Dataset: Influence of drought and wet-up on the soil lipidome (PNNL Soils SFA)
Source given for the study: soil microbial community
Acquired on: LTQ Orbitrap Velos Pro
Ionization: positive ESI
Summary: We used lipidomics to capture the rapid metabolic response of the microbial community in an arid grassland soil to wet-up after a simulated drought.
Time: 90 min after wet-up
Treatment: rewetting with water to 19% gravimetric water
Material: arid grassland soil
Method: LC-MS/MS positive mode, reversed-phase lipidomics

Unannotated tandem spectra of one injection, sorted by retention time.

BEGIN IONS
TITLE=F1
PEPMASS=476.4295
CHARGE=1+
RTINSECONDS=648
231.152 34
304.098 37
305.219 27
351.168 27
353.276 33
355.161 27
363.308 27
379.352 35
393.188 38
394.900 108
413.306 32
419.267 56
420.188 182
421.184 49
430.448 33
431.271 59
433.344 34
434.307 42
435.275 30
440.439 151
441.350 123
444.242 61
448.291 41
449.314 44
457.399 222
458.387 999
459.350 520
467.148 46
END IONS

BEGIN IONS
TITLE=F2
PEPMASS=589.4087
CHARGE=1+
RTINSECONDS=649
144.968 155
176.977 999
251.027 91
515.354 37
570.653 31
571.484 69
END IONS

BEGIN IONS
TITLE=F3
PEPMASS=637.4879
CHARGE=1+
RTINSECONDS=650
213.094 23
217.071 91
330.206 86
421.309 71
520.399 142
538.403 999
569.392 29
581.308 26
609.484 31
619.547 131
END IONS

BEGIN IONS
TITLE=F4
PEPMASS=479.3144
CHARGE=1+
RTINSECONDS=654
309.194 28
325.184 61
339.188 20
341.198 244
343.284 23
353.248 24
357.205 58
369.221 35
371.199 93
377.251 45
395.237 265
405.261 29
411.283 42
419.284 38
421.300 29
423.259 73
433.320 41
435.357 25
437.253 52
443.338 84
451.306 60
460.694 96
461.327 999
462.385 20
END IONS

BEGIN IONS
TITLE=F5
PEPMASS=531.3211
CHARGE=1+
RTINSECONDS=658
245.177 160
419.234 81
457.320 32
463.330 43
475.273 999
513.406 200
END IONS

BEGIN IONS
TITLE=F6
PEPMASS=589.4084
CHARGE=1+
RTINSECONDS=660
144.945 159
177.012 999
251.027 90
395.361 23
475.335 37
515.400 40
533.337 35
545.371 22
553.485 24
570.480 95
571.459 234
572.412 21
END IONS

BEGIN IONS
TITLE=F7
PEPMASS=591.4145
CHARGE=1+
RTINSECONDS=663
95.085 39
109.100 55
145.028 66
146.031 27
151.038 44
177.054 999
178.057 564
179.035 25
179.060 108
195.065 25
225.221 26
341.177 24
535.299 43
591.417 106
END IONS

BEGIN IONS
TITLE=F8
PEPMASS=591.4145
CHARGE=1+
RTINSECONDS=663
176.961 110
177.964 48
411.307 26
523.363 22
532.698 98
533.373 999
546.361 22
555.503 22
572.490 86
573.437 259
574.408 42
END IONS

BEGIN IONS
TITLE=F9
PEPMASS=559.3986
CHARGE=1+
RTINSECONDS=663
119.057 32
146.958 999
221.056 99
395.335 68
491.163 67
503.322 38
523.406 36
540.499 85
541.400 270
END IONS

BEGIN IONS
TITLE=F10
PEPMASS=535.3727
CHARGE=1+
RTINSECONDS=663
109.101 42
135.116 45
210.196 61
221.080 96
275.127 60
277.143 249
285.148 78
326.341 50
331.191 40
340.357 205
341.209 171
341.360 66
342.178 162
343.190 999
345.206 44
382.378 98
384.383 114
393.241 112
397.236 58
399.249 72
411.252 653
428.409 52
449.302 39
467.312 213
472.435 40
516.464 63
517.360 45
535.370 233
END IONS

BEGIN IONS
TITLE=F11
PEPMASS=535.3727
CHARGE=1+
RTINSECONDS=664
340.401 21
341.219 81
343.213 87
382.422 25
399.271 114
409.306 28
410.300 23
411.284 153
465.415 86
466.488 216
467.337 999
475.360 36
479.342 33
516.508 53
517.401 191
END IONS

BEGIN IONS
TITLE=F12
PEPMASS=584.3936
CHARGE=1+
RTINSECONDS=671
135.040 28
191.135 24
243.117 25
343.241 23
367.273 20
393.202 106
411.245 242
417.317 35
431.315 21
433.272 81
435.403 41
443.367 25
461.309 99
479.305 116
481.354 35
499.244 999
516.287 27
523.372 28
549.381 30
565.430 32
566.613 158
567.366 339
END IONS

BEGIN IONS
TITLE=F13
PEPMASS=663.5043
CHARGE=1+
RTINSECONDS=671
213.174 21
217.063 63
218.111 25
330.220 47
331.191 38
385.404 20
447.337 42
448.347 62
546.432 48
547.477 152
551.519 25
563.904 37
564.602 228
565.459 999
608.428 108
636.514 48
645.737 38
646.554 174
647.382 106
END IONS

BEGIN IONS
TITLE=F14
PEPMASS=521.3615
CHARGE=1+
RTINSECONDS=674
329.172 104
341.267 28
385.192 131
397.205 117
451.304 38
453.267 999
465.272 34
503.334 203
END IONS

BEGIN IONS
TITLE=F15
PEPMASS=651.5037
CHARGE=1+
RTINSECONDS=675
213.121 21
227.081 25
231.127 186
344.262 131
421.357 119
439.360 28
520.391 111
524.466 21
534.501 130
538.400 829
552.392 999
583.305 40
623.529 58
633.480 154
END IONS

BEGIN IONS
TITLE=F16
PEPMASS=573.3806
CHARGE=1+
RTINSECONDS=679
177.042 106
265.201 34
327.140 52
369.158 186
371.288 27
411.360 23
449.278 23
480.526 27
488.372 27
489.384 33
501.523 21
503.226 39
504.295 140
505.325 111
513.406 29
515.371 57
517.092 60
526.506 22
527.384 49
531.430 23
536.455 29
537.458 116
541.437 30
544.506 21
545.570 26
554.450 480
555.455 999
556.423 64
END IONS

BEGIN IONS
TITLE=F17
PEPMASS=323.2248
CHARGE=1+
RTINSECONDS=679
97.127 72
109.105 55
151.080 70
165.158 49
179.212 27
193.217 37
197.139 40
203.140 35
211.083 48
213.194 44
221.172 65
227.132 46
235.152 46
239.052 68
241.197 34
249.208 27
253.181 43
263.149 37
265.198 33
267.224 49
277.268 70
280.213 29
281.168 30
287.203 109
295.232 89
305.161 999
305.899 29
313.992 34
END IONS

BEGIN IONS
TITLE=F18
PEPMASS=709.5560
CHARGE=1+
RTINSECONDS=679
411.305 21
565.456 137
569.338 23
583.428 29
585.390 29
589.692 35
596.541 25
607.544 25
625.386 21
633.607 34
635.593 25
640.600 26
641.493 90
649.465 30
651.479 489
653.431 68
663.696 73
664.562 93
665.526 63
672.525 28
673.605 141
674.602 21
677.646 57
690.675 267
691.609 999
692.610 93
END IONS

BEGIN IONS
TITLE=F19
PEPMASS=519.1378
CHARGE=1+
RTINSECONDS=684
95.085 38
109.101 43
124.905 20
140.995 21
147.065 303
149.044 320
189.943 22
221.083 109
223.063 47
281.050 999
288.813 20
299.061 370
321.183 20
326.966 244
341.018 121
344.975 109
359.025 30
407.081 64
415.036 156
463.143 154
467.296 21
501.899 22
END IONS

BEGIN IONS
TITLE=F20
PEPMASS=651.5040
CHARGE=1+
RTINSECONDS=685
213.083 26
231.113 155
344.218 121
421.326 96
439.399 24
520.437 120
534.497 71
538.421 999
551.796 40
552.443 452
583.313 45
623.433 50
633.467 153
END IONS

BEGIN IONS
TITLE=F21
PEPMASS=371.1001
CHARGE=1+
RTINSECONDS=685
149.044 74
266.998 999
268.978 35
281.050 138
285.009 800
299.061 33
315.158 49
325.329 88
326.330 21
339.036 44
355.069 923
END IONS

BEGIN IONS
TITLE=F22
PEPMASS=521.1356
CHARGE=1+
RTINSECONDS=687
109.086 55
147.065 142
149.045 170
171.137 159
172.141 67
186.187 55
207.064 175
227.199 191
228.204 180
261.112 61
263.127 331
266.956 57
281.051 332
282.050 135
283.047 343
299.062 89
301.060 116
317.177 84
326.959 72
328.963 86
329.174 999
341.211 138
343.010 56
378.743 55
385.234 64
397.236 176
417.038 69
453.300 115
END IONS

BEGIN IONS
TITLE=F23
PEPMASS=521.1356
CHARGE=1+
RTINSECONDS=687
171.112 21
227.246 40
263.162 26
280.956 168
281.966 86
283.014 248
299.004 41
301.037 46
329.170 47
341.263 34
385.244 55
397.326 29
417.083 25
453.276 556
461.278 22
502.530 30
503.435 207
505.075 999
END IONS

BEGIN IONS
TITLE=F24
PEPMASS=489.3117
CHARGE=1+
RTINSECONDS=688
377.187 74
433.249 999
489.312 798
END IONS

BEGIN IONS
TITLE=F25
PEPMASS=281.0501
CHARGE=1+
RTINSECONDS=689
123.164 63
139.024 38
156.128 59
157.032 25
165.083 33
169.106 43
171.155 30
179.224 25
193.056 20
196.125 24
198.183 22
205.227 21
210.262 41
225.093 373
226.141 20
245.308 375
246.209 84
263.105 999
264.196 236
264.880 37
265.912 20
268.096 20
END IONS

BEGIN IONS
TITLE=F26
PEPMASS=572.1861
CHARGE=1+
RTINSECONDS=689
372.456 31
373.170 151
374.105 64
375.065 209
522.278 93
523.161 999
536.561 29
553.534 142
554.567 335
555.526 43
END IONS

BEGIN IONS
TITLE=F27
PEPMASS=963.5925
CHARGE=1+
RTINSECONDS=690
283.118 86
311.104 142
424.299 153
451.358 104
469.395 60
495.281 58
513.292 906
513.970 26
614.465 261
632.408 169
653.539 26
723.405 24
761.484 327
778.964 43
779.580 225
800.592 26
816.548 39
834.650 22
873.958 27
874.639 254
892.586 999
918.671 31
935.644 470
945.605 400
END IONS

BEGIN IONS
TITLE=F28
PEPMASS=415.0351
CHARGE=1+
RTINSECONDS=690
95.085 32
109.101 38
121.065 21
135.117 21
149.132 26
216.065 86
275.127 310
289.142 24
290.138 39
291.159 78
326.965 999
344.976 612
355.251 69
359.185 42
396.335 74
397.235 21
397.344 38
399.005 53
415.035 399
END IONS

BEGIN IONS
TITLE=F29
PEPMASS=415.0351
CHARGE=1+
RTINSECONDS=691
217.132 28
273.281 53
274.344 29
275.100 435
288.280 37
289.188 68
290.141 52
291.097 238
303.323 29
326.951 534
327.925 62
331.281 61
341.344 35
345.129 110
346.281 39
347.253 268
355.331 70
357.331 51
358.413 78
359.207 613
369.368 44
371.300 43
379.334 130
382.295 47
387.447 51
396.351 826
397.316 999
398.314 28
END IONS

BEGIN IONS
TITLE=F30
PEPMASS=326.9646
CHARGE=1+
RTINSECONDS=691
133.133 39
145.069 55
147.147 34
151.150 48
163.148 56
164.071 47
201.113 58
203.111 32
215.024 57
229.059 52
243.098 86
245.105 46
256.253 49
257.187 86
267.156 63
268.258 42
269.085 66
271.062 247
281.160 36
284.212 59
285.085 191
291.109 50
295.329 76
296.265 52
298.954 177
308.345 150
309.220 999
310.247 56
END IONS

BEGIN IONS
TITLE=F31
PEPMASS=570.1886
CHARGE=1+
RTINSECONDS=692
371.101 95
372.064 80
373.074 228
519.836 22
521.108 999
551.435 39
552.436 122
553.252 59
END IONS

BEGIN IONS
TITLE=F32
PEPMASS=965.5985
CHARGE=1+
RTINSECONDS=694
283.157 56
311.125 96
312.083 82
424.241 83
425.225 106
451.377 55
452.319 67
470.381 49
513.333 363
514.291 543
515.279 318
614.414 60
615.420 167
616.417 131
633.424 85
634.465 96
762.563 129
763.481 234
780.545 102
781.509 199
875.591 81
876.569 273
893.781 267
894.588 999
936.755 65
937.628 464
946.701 47
947.631 478
END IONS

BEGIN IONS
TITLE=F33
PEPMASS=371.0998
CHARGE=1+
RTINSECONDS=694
109.101 28
121.101 29
123.116 26
149.045 79
247.096 37
259.092 31
266.998 999
281.050 144
282.991 31
285.009 844
299.062 31
315.158 117
325.326 69
339.038 39
353.181 41
353.271 32
355.069 466
END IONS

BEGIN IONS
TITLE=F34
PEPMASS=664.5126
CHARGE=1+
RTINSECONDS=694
346.335 37
357.355 30
358.333 30
410.390 31
547.275 41
551.444 112
552.395 121
564.583 47
565.460 160
566.510 27
578.505 27
580.364 33
596.392 98
601.592 32
604.528 25
606.762 37
607.518 126
608.415 949
628.496 131
629.468 58
632.465 37
636.658 49
645.781 162
646.562 999
647.439 178
END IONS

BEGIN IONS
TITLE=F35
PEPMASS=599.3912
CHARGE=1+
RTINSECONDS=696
219.040 109
221.137 56
275.117 426
291.146 96
297.210 132
315.157 719
329.170 80
331.112 389
353.272 74
359.204 245
371.205 331
387.199 704
391.180 393
399.230 409
431.330 77
455.269 530
457.283 64
463.264 302
475.240 296
483.232 65
513.388 86
515.328 55
523.418 135
531.287 999
563.578 102
580.615 182
581.502 824
582.447 105
END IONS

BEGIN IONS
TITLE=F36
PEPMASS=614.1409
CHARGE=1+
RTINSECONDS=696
296.792 21
405.333 27
430.960 30
451.404 40
505.176 54
563.113 23
568.490 25
577.689 43
579.079 999
586.527 26
595.631 285
596.533 462
597.179 446
END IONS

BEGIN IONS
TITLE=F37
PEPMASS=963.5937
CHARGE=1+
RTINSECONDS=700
283.156 75
311.110 135
424.207 182
451.376 103
469.401 54
495.286 60
513.322 952
614.419 260
632.406 164
761.521 331
779.503 253
800.661 27
816.778 28
834.589 31
874.565 248
891.230 21
892.594 999
893.289 24
918.580 35
935.670 402
945.693 402
END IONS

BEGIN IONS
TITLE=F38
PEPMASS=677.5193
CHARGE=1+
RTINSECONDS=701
213.115 24
231.115 174
344.241 126
447.337 128
465.357 28
546.435 147
560.458 79
564.409 999
577.604 33
578.493 500
649.476 47
659.459 76
END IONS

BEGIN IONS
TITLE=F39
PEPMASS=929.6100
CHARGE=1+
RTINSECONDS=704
249.067 50
277.074 87
390.191 104
451.329 75
461.284 31
469.327 38
479.271 755
614.380 187
632.353 151
727.470 267
744.930 32
745.547 240
800.694 22
816.585 55
840.537 233
858.566 999
884.622 21
901.609 389
910.954 21
911.655 344
END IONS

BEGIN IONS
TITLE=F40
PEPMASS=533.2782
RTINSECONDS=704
176.991 86
273.098 24
275.044 43
277.133 46
309.000 25
329.159 25
331.266 32
339.301 28
341.179 21
343.206 46
391.217 24
397.267 61
399.182 83
407.223 43
409.301 123
411.257 44
419.229 25
445.319 22
447.276 23
463.273 85
465.254 999
475.392 29
477.210 73
481.174 31
497.419 60
514.357 78
515.359 632
516.263 32
END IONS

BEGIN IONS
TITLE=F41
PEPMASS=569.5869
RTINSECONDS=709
284.282 560
285.269 999
286.267 606
293.184 35
347.282 32
349.275 39
365.273 80
375.307 27
413.346 24
427.338 54
433.323 42
443.363 44
445.376 64
477.535 36
481.338 44
483.426 127
499.525 37
500.405 59
501.350 508
513.403 101
520.226 29
523.388 25
533.476 76
537.377 40
541.506 42
550.550 42
551.468 894
552.444 116
END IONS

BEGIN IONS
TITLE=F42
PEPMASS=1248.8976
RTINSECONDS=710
1230.857 8
1248.882 999
END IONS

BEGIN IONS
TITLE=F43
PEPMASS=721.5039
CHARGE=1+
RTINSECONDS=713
277.130 21
409.268 25
427.338 31
513.318 27
517.412 22
581.436 90
585.329 36
597.321 41
619.378 167
635.570 32
637.395 63
653.325 359
657.665 22
661.577 29
663.366 54
665.366 80
667.517 26
675.710 33
677.655 27
685.547 143
702.844 184
703.598 999
704.610 69
END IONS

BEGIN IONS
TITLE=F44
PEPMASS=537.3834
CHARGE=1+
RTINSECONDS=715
221.081 61
222.083 77
276.131 58
277.144 130
278.146 276
279.149 124
286.152 61
341.210 60
342.213 141
343.191 319
344.193 999
345.196 920
346.210 45
347.211 46
394.245 71
395.249 109
398.240 48
399.243 62
400.255 73
401.259 78
411.246 50
412.256 281
413.259 397
467.345 50
468.319 60
469.322 204
519.376 94
537.384 376
END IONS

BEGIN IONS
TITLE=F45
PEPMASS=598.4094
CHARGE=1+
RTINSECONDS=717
135.116 21
190.986 26
243.213 27
367.226 25
375.253 27
393.211 161
411.208 325
417.366 37
435.382 66
443.354 52
447.246 40
461.277 236
479.207 136
495.183 32
513.260 999
514.302 22
530.293 30
537.515 31
562.494 28
563.358 49
579.596 87
580.571 417
581.402 678
END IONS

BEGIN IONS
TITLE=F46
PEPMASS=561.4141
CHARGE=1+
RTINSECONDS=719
144.990 112
177.011 999
411.394 23
493.353 73
542.622 54
543.441 230
END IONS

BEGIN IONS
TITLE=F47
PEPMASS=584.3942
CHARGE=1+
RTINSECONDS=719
135.033 39
191.037 40
343.314 45
379.260 117
380.226 60
393.236 349
411.369 324
417.324 107
433.359 47
435.409 139
443.301 139
460.125 38
461.335 511
479.270 255
481.350 66
497.510 34
499.229 862
500.165 37
515.417 33
516.372 82
523.359 118
547.527 36
548.517 81
549.408 128
565.486 247
566.506 667
567.369 999
567.987 48
END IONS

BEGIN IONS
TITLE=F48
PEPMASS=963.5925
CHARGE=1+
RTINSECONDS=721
283.078 92
311.111 162
424.192 197
451.388 120
469.384 60
495.303 80
513.267 999
540.402 28
614.436 260
632.406 194
653.551 26
723.485 22
760.915 25
761.542 286
779.514 280
800.586 31
816.634 38
834.579 33
850.628 20
874.558 290
891.976 81
892.618 683
893.339 23
918.642 33
935.652 583
945.015 36
945.694 266
END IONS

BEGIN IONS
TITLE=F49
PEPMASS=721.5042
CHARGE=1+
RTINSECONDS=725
427.291 30
513.310 27
569.380 21
581.263 93
585.235 40
597.396 58
619.340 135
635.305 40
637.385 60
653.301 341
661.747 25
663.571 35
665.409 93
675.581 35
677.585 26
685.425 106
686.462 21
689.519 26
702.738 204
703.554 999
704.509 54
END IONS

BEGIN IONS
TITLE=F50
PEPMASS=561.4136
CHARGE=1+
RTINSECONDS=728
144.960 110
176.959 999
194.977 21
493.274 27
499.300 24
543.303 227
END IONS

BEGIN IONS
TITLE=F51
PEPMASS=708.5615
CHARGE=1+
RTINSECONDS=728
346.214 45
567.972 43
584.447 31
606.367 41
607.394 53
639.253 45
640.424 128
648.604 22
650.490 61
652.299 78
663.404 441
664.265 31
672.531 134
673.659 52
676.463 28
680.608 24
690.502 999
691.518 217
708.572 418
END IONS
